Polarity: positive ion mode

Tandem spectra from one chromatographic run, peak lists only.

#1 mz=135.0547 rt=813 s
104.0525 ; intensité 24
106.0658 ; intensité 27
116.9336 ; intensité 54
116.9573 ; intensité 30
117.9322 ; intensité 20
118.0705 ; intensité 5
120.0818 ; intensité 46
121.0894 ; intensité 100
132.9351 ; intensité 23

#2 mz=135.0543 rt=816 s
99.9483 ; intensité 35
116.9326 ; intensité 42
119.0739 ; intensité 32
120.0845 ; intensité 90
121.0912 ; intensité 100
122.0936 ; intensité 42

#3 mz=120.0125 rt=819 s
103.0520 ; intensité 13
106.0679 ; intensité 100
116.9336 ; intensité 39

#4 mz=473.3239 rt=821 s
268.1191 ; intensité 58
268.8812 ; intensité 45
273.8447 ; intensité 38
306.8998 ; intensité 45
334.8570 ; intensité 45
342.3496 ; intensité 52
343.9164 ; intensité 48
346.1603 ; intensité 53
352.9172 ; intensité 41
358.8454 ; intensité 42
364.1276 ; intensité 38
365.3514 ; intensité 43
373.8914 ; intensité 38
380.8270 ; intensité 51
392.8553 ; intensité 41
413.1696 ; intensité 40
414.7569 ; intensité 43
473.3230 ; intensité 100

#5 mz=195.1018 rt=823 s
109.0773 ; intensité 43
110.0585 ; intensité 48
110.9728 ; intensité 46
132.9053 ; intensité 52
136.9414 ; intensité 45
138.9560 ; intensité 55
151.0317 ; intensité 46
152.9534 ; intensité 100
156.9632 ; intensité 85
160.9103 ; intensité 45
166.9002 ; intensité 47
170.9638 ; intensité 49
173.9353 ; intensité 59
174.8157 ; intensité 50
174.9684 ; intensité 54
174.9921 ; intensité 40
176.9828 ; intensité 56
187.9553 ; intensité 45

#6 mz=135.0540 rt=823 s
87.9613 ; intensité 34
88.9514 ; intensité 27
93.0693 ; intensité 31
104.9497 ; intensité 38
106.0701 ; intensité 37
107.0807 ; intensité 36
115.9682 ; intensité 46
120.9445 ; intensité 32
121.0899 ; intensité 100
121.8677 ; intensité 8
129.0357 ; intensité 20

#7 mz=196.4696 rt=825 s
110.9393 ; intensité 13
119.9616 ; intensité 14
124.1101 ; intensité 16
134.9485 ; intensité 14
138.9531 ; intensité 34
138.9684 ; intensité 17
139.9504 ; intensité 14
140.9646 ; intensité 15
148.9793 ; intensité 13
149.1324 ; intensité 13
152.9553 ; intensité 25
153.9538 ; intensité 17
156.9651 ; intensité 58
162.9617 ; intensité 15
162.9998 ; intensité 14
171.9593 ; intensité 14
174.9743 ; intensité 100
194.9078 ; intensité 17

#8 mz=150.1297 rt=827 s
106.0683 ; intensité 8
118.0878 ; intensité 4
120.0819 ; intensité 18
121.0872 ; intensité 5
133.0889 ; intensité 6
134.0980 ; intensité 52
135.1057 ; intensité 100
136.1071 ; intensité 12
150.1302 ; intensité 11
